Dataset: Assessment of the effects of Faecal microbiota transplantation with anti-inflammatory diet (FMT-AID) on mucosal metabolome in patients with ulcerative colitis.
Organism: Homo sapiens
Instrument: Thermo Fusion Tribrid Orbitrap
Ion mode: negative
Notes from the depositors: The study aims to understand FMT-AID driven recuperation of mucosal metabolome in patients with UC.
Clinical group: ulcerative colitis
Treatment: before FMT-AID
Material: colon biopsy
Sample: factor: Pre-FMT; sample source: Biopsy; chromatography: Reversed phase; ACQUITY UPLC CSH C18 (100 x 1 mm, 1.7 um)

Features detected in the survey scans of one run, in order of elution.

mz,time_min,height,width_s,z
268.0717,3.99,1.6e5,11,-
385.0104,3.99,1.6e5,11,-
586.1437,3.99,1.5e5,7,-
366.9996,3.99,1.4e5,11,-
588.0672,3.99,1.3e5,7,-
598.1517,3.99,1.1e5,7,-
397.0324,3.99,9.8e4,11,-
130.9442,3.99,9.5e4,23,-
635.0813,3.99,9.0e4,7,-
625.1253,3.99,9.0e4,7,-
357.1062,3.99,8.5e4,9,-
633.1230,3.99,8.4e4,7,-
825.2202,3.99,6.2e4,7,-
313.0799,3.99,5.6e4,9,-
66.7683,3.99,5.5e4,9,-
415.0053,3.99,4.9e4,11,-
317.0999,3.99,4.8e4,16,-
343.0904,3.99,4.4e4,9,-
66.7689,3.99,4.2e4,9,-
619.1086,3.99,4.1e4,7,-
593.1148,3.99,3.7e4,7,-
610.1269,3.99,3.5e4,12,-
406.9925,3.99,3.4e4,14,-
591.1113,3.99,3.4e4,9,-
381.0551,3.99,3.1e4,11,-
399.0260,3.99,2.7e4,7,-
336.0591,3.99,2.3e4,9,-
381.0672,3.99,2.3e4,7,-
641.0563,3.99,2.2e4,9,-
410.0017,3.99,2.2e4,7,-
331.0672,3.99,2.0e4,7,-
417.0008,3.99,1.7e4,9,-
205.0355,3.99,1.5e4,33,-
618.1919,3.99,1.5e4,7,-
428.9871,3.99,1.3e4,7,-
267.0836,4.02,2.2e5,9,-
328.0908,4.02,2.1e5,7,-
318.0618,4.02,1.7e5,9,-
630.1335,4.02,1.6e5,11,1
572.1488,4.02,1.5e5,7,-
345.0809,4.02,1.0e5,9,-
267.0862,4.02,7.8e4,9,-
380.0526,4.02,7.2e4,9,-
611.1834,4.02,6.6e4,7,-
283.0820,4.02,5.8e4,7,-
427.0080,4.02,5.5e4,9,-
267.0887,4.02,5.2e4,9,-
267.0911,4.02,4.7e4,7,-
351.0357,4.02,4.5e4,11,-
400.0212,4.02,4.2e4,9,-
380.0619,4.02,4.0e4,9,-
150.0422,4.02,3.9e4,7,-
147.0663,4.02,2.1e4,16,-
365.0720,4.02,1.3e4,7,-
399.1169,4.05,2.2e5,7,-
87.0451,4.05,1.1e5,9,-
235.0827,4.05,7.0e4,7,-
421.0988,4.05,6.0e4,7,-
230.9604,4.05,5.7e4,7,-
113.0244,4.05,4.8e4,16,-
340.0437,4.05,2.9e4,9,-
418.0604,4.05,2.9e4,9,-
112.0404,4.05,1.1e4,11,-
199.0226,4.08,1.1e5,7,-
547.1210,4.08,7.2e4,7,-
275.9578,4.08,6.6e4,7,-
213.9578,4.08,5.5e4,7,-
153.0170,4.08,5.1e4,7,-
347.0259,4.08,3.1e4,14,-
249.9346,4.08,2.3e4,7,-
321.0615,4.08,1.5e4,12,-
157.8720,4.08,1.4e4,17,-
177.0230,4.08,1.1e4,7,-
240.0517,4.11,8.6e4,26,-
419.9886,4.11,8.5e4,33,-
192.0337,4.11,5.2e4,16,-
444.1383,4.11,4.9e4,7,-
110.0248,4.11,2.7e4,30,-
441.9705,4.11,2.6e4,23,-
195.8108,4.11,1.9e4,17,-
233.9470,4.11,1.9e4,12,-
641.1338,4.11,1.7e4,19,-
251.1043,4.11,1.6e4,11,-
669.1144,4.11,1.5e4,17,-
275.9190,4.11,1.5e4,12,-
160.9760,4.11,1.5e4,16,-
440.0219,4.11,1.4e4,21,-
207.0777,4.13,1.3e5,9,-
313.0400,4.13,1.2e5,10,-
190.0510,4.13,1.1e5,9,-
363.0355,4.13,9.3e4,35,1
418.0307,4.13,7.5e4,35,-
418.9802,4.13,6.8e4,16,-
275.0655,4.13,6.0e4,9,-
192.9289,4.13,5.8e4,16,-
163.8973,4.13,3.9e4,16,-
649.0696,4.13,3.6e4,9,-
153.8685,4.13,3.0e4,14,-
411.1895,4.13,2.9e4,9,-
144.0454,4.13,2.6e4,10,-
197.8080,4.13,2.3e4,14,-
238.9132,4.13,2.1e4,14,-
408.1533,4.13,2.1e4,12,-
313.5419,4.13,2.0e4,7,-
315.8340,4.13,1.9e4,10,-
211.9180,4.13,1.8e4,17,-
466.1589,4.13,1.8e4,7,-
409.1377,4.13,1.7e4,7,-
466.9995,4.13,1.7e4,16,-
155.8656,4.13,1.4e4,14,-
177.9031,4.13,1.4e4,17,-
400.0038,4.13,1.4e4,10,-
204.9426,4.13,1.4e4,9,-
236.8863,4.13,1.3e4,14,-
425.9975,4.13,1.3e4,10,-
148.9389,4.13,1.2e4,12,-
173.0090,4.13,1.1e4,26,-
166.0146,4.13,1.1e4,33,-
445.9577,4.16,7.7e4,14,-
372.9746,4.16,6.0e4,14,-
260.0239,4.16,5.7e4,14,-
261.9787,4.16,5.6e4,9,-
628.0714,4.16,3.8e4,14,-
347.0305,4.16,3.5e4,10,-
440.9622,4.16,3.4e4,16,-
278.8288,4.16,3.0e4,14,-
307.8910,4.16,2.7e4,16,-
440.0126,4.16,2.7e4,14,-
307.0344,4.16,2.5e4,16,-
343.1630,4.16,2.4e4,7,-
740.1891,4.16,2.4e4,10,-
219.8455,4.16,2.3e4,19,-
146.9612,4.16,2.3e4,14,-
317.0455,4.16,2.1e4,10,-
418.0963,4.16,2.0e4,10,-
320.0523,4.16,1.9e4,12,-
408.9517,4.16,1.8e4,31,-
260.9166,4.16,1.8e4,17,-
217.8657,4.16,1.7e4,17,-
221.8426,4.16,1.6e4,16,-
237.9306,4.16,1.5e4,19,-
541.9458,4.16,1.5e4,7,-
161.9135,4.16,1.5e4,19,-
462.9441,4.16,1.4e4,12,-
231.8714,4.16,1.3e4,16,-
486.9586,4.16,1.3e4,10,-
275.9065,4.16,1.3e4,12,-
289.8858,4.16,1.3e4,16,-
131.9156,4.16,1.2e4,9,-
350.0480,4.16,1.2e4,10,-
420.8418,4.16,1.2e4,12,-
165.8943,4.16,1.2e4,14,-
421.9874,4.16,1.1e4,17,-
221.9470,4.19,2.3e5,16,-
497.1149,4.19,1.7e5,5,-
132.9234,4.19,1.4e5,142,-
158.9785,4.19,1.3e5,16,1
465.1039,4.19,1.1e5,5,-
225.8975,4.19,1.1e5,16,-
446.9659,4.19,9.7e4,21,1
186.9037,4.19,9.1e4,16,-
437.0100,4.19,8.6e4,12,-
242.9438,4.19,7.6e4,14,-
164.9570,4.19,7.6e4,17,-
415.0281,4.19,7.4e4,14,-
492.1231,4.19,7.3e4,5,-
445.0081,4.19,7.0e4,16,-
157.0118,4.19,6.7e4,14,-
142.9138,4.19,6.6e4,16,-
668.1113,4.19,6.4e4,17,-
303.9140,4.19,6.3e4,14,-
410.0323,4.19,5.6e4,16,-
404.9992,4.19,5.6e4,21,-
180.9731,4.19,5.5e4,14,-
248.9608,4.19,5.4e4,14,-
171.9469,4.19,5.1e4,16,-
113.9262,4.19,4.9e4,142,-
445.0176,4.19,4.6e4,17,-
360.9714,4.19,4.5e4,17,-
335.8916,4.19,4.0e4,14,-
197.9025,4.19,3.8e4,14,-
371.9017,4.19,3.6e4,14,-
215.8686,4.19,3.5e4,14,-
189.0670,4.19,3.4e4,10,-
404.0154,4.19,3.4e4,26,-
430.9931,4.19,3.4e4,16,-
351.1314,4.19,3.4e4,10,-
347.0530,4.19,3.3e4,51,-
174.0408,4.19,3.3e4,12,-
352.8540,4.19,3.2e4,19,-
227.8946,4.19,3.2e4,16,-
467.1008,4.19,3.2e4,5,-
101.9337,4.19,3.1e4,143,-
695.0887,4.19,3.0e4,16,-
117.9190,4.19,3.0e4,140,-
412.2574,4.19,3.0e4,9,-
355.2353,4.19,2.9e4,10,-
176.8749,4.19,2.9e4,14,-
453.0766,4.19,2.7e4,14,-
353.8966,4.19,2.7e4,14,-
369.5906,4.19,2.6e4,12,-
466.9900,4.19,2.6e4,12,-
513.9452,4.19,2.5e4,16,-
432.0180,4.19,2.4e4,12,-
201.9063,4.19,2.2e4,14,-
198.9365,4.19,2.2e4,16,-
226.9661,4.19,2.2e4,16,-
265.8514,4.19,2.1e4,17,-
310.9315,4.19,2.1e4,14,-
166.9986,4.19,2.0e4,31,-
211.0015,4.19,2.0e4,35,-
690.0931,4.19,1.9e4,16,-
280.8259,4.19,1.9e4,14,-
316.9484,4.19,1.9e4,10,-
364.0271,4.19,1.8e4,12,-
236.9267,4.19,1.7e4,12,-
308.1620,4.19,1.7e4,7,-
325.8628,4.19,1.7e4,16,-
267.8484,4.19,1.7e4,10,-
213.8800,4.19,1.7e4,14,-
299.9197,4.19,1.7e4,12,-
199.8994,4.19,1.6e4,12,-
426.9811,4.19,1.6e4,10,-
291.8655,4.19,1.5e4,14,-
504.9976,4.19,1.4e4,10,-
277.8771,4.19,1.4e4,12,-
208.9346,4.19,1.4e4,17,-
309.8705,4.19,1.4e4,12,-
86.7598,4.19,1.3e4,12,-
328.9039,4.19,1.3e4,9,-
240.9032,4.19,1.3e4,9,-
652.0822,4.19,1.3e4,33,-
375.8787,4.19,1.2e4,9,-
142.9249,4.19,1.2e4,12,-
498.9806,4.19,1.2e4,12,-
148.9187,4.19,1.2e4,10,-
309.8567,4.19,1.2e4,7,-
178.9490,4.19,1.1e4,10,-
130.9365,4.19,1.1e4,10,-
251.0788,4.22,1.2e5,5,-
475.1325,4.22,7.7e4,7,-
331.1626,4.22,5.3e4,12,-
465.1745,4.22,4.3e4,10,-
303.0835,4.22,4.2e4,7,-
241.8923,4.22,3.9e4,17,-
358.0186,4.22,2.4e4,26,-
384.9964,4.22,2.3e4,17,-
205.8397,4.22,1.8e4,14,-
137.0356,4.22,1.8e4,12,-
259.8165,4.22,1.7e4,14,-
102.9331,4.22,1.4e4,16,-
306.0580,4.22,1.3e4,21,-
422.9542,4.22,1.2e4,55,-
140.0117,4.25,7.5e4,17,-
320.0733,4.25,5.9e4,7,-
228.0642,4.25,1.6e4,24,-
146.9385,4.31,1.9e5,23,-
258.9162,4.31,6.2e4,21,-
160.8419,4.31,5.3e4,12,-
162.8389,4.31,4.6e4,12,-
180.8996,4.31,4.6e4,19,-
102.9487,4.31,4.1e4,23,-
183.8482,4.31,4.1e4,12,-
326.9037,4.31,3.4e4,17,-
124.0072,4.31,2.9e4,16,-
255.0445,4.31,2.7e4,7,-
173.4679,4.31,2.4e4,24,-
188.9330,4.31,2.2e4,9,-
207.9187,4.31,2.0e4,17,-
157.8720,4.31,2.0e4,24,-
145.0617,4.31,1.9e4,29,-
136.9097,4.31,1.8e4,17,-
187.8609,4.31,1.7e4,14,-
182.8964,4.31,1.4e4,7,-
433.1231,4.34,6.6e4,9,-
401.1122,4.34,2.5e4,9,-
213.0438,4.37,1.1e5,71,-
486.2213,4.37,9.6e4,7,-
159.9390,4.37,9.0e4,7,-
279.0988,4.37,7.3e4,9,-
399.2002,4.37,6.2e4,7,-
616.0918,4.37,4.3e4,7,-
479.1899,4.37,2.5e4,9,-
213.1243,4.37,2.2e4,21,-
318.1495,4.37,2.0e4,7,-
340.1517,4.37,1.9e4,7,-
329.1831,4.37,1.8e4,9,-
265.1195,4.37,1.8e4,10,-
396.0543,4.37,1.8e4,10,-
204.9425,4.37,1.7e4,12,-
364.0556,4.37,1.7e4,64,-
165.0556,4.37,1.5e4,88,-
173.0455,4.37,1.2e4,35,-
332.0989,4.37,1.1e4,14,-
254.0153,4.37,1.1e4,23,-
308.9943,4.40,2.5e5,10,-
354.9998,4.40,1.2e5,10,-
377.9898,4.40,3.2e4,10,-
418.0392,4.40,2.7e4,9,-
480.0299,4.40,2.3e4,7,-
696.2603,4.40,2.2e4,14,-
222.0302,4.40,1.8e4,9,-
499.0634,4.40,1.2e4,7,-
474.0733,4.42,2.5e5,7,1
310.0020,4.42,2.4e5,10,1
428.0678,4.42,1.4e5,7,-
277.0864,4.42,1.4e5,7,-
294.0297,4.42,1.1e5,10,-
300.0466,4.42,1.1e5,10,1
593.1472,4.42,1.0e5,7,-
429.0762,4.42,1.0e5,7,-
147.0449,4.42,7.0e4,9,-
431.0760,4.42,5.9e4,7,1
351.0053,4.42,5.7e4,9,-
299.9732,4.42,4.2e4,10,-
248.0330,4.42,2.9e4,7,-
542.0608,4.42,2.8e4,7,-
497.0635,4.42,2.8e4,9,-
299.0684,4.42,2.2e4,7,-
249.0493,4.42,1.9e4,9,-
180.0664,4.42,1.9e4,7,-
496.0556,4.42,1.9e4,7,-
263.9969,4.42,1.7e4,7,-
217.1192,4.42,1.5e4,12,-
187.0610,4.42,1.1e4,12,-
245.1142,4.45,9.2e4,7,-
428.0968,4.45,3.0e4,24,-
351.0558,4.48,4.3e4,9,-
418.1946,4.48,1.8e4,9,-
151.0259,4.48,1.3e4,38,-
393.1235,4.51,1.4e5,29,-
446.1419,4.51,1.9e4,9,-
414.1996,4.51,1.8e4,9,-
490.0875,4.51,1.4e4,24,-
274.0933,4.54,9.6e4,9,-
300.1817,4.54,6.5e4,7,-
435.1257,4.54,5.4e4,7,-
436.1398,4.54,2.7e4,7,-
209.0667,4.54,1.8e4,200,-
296.1001,4.57,2.5e4,14,-
437.5826,4.60,4.2e4,7,2
394.1246,4.60,1.9e4,29,-
402.1996,4.60,1.7e4,9,-
409.1367,4.60,1.6e4,7,-
491.0371,4.60,1.3e4,17,-
420.0098,4.60,1.2e4,33,-
302.1180,4.60,1.2e4,9,-
301.1519,4.63,3.6e4,16,-
528.0951,4.63,1.3e4,23,-
366.1308,4.65,8.1e4,7,-
391.0165,4.65,5.5e4,64,-
414.2725,4.65,2.3e4,10,-
460.1077,4.68,7.7e4,29,1
287.0886,4.68,6.3e4,5,-
192.0334,4.68,5.6e4,23,-
440.2882,4.68,2.9e4,9,-
426.0688,4.68,2.1e4,19,-
436.1730,4.68,1.7e4,7,-
112.0403,4.68,1.4e4,101,-
297.0841,4.71,1.9e5,5,-
314.0744,4.71,1.5e5,5,-
120.0665,4.71,3.4e4,265,-
293.1145,4.71,2.3e4,7,-
185.8453,4.71,1.6e4,38,-
255.0963,4.71,1.4e4,10,-
447.2101,4.71,1.4e4,17,-
89.0263,4.71,1.1e4,17,-
476.5583,4.71,1.1e4,14,-
148.0614,4.74,2.2e5,419,1
187.1086,4.74,1.0e5,14,-
497.1022,4.74,5.6e4,26,1
123.0087,4.74,4.6e4,411,-
447.1923,4.74,4.1e4,7,-
183.8481,4.74,3.1e4,40,-
278.8285,4.74,2.9e4,36,-
190.0178,4.74,2.4e4,40,-
280.8255,4.74,2.2e4,36,-
445.5802,4.74,2.1e4,17,-
328.0454,4.74,1.9e4,42,-
170.0457,4.74,1.5e4,76,-
291.8652,4.74,1.4e4,50,-
186.9035,4.77,8.1e4,45,-
142.9137,4.77,6.8e4,43,-
262.0392,4.77,6.2e4,10,-
157.8722,4.77,2.8e4,40,-
199.8811,4.77,1.5e4,28,-
385.0170,4.77,1.5e4,50,-
178.8718,4.77,1.2e4,26,-
368.0615,4.77,1.1e4,52,-
155.8740,4.80,6.8e4,52,-
809.3809,4.80,3.8e4,9,-
242.8517,4.80,1.7e4,33,-
180.8784,4.80,1.5e4,29,-
288.8574,4.80,1.4e4,33,-
157.9008,4.83,7.2e4,43,-
194.0669,4.83,4.5e4,218,-
228.8460,4.83,1.4e4,29,-
279.1351,4.83,1.3e4,7,-
238.8747,4.83,1.3e4,26,-
225.0880,4.86,1.2e5,10,-
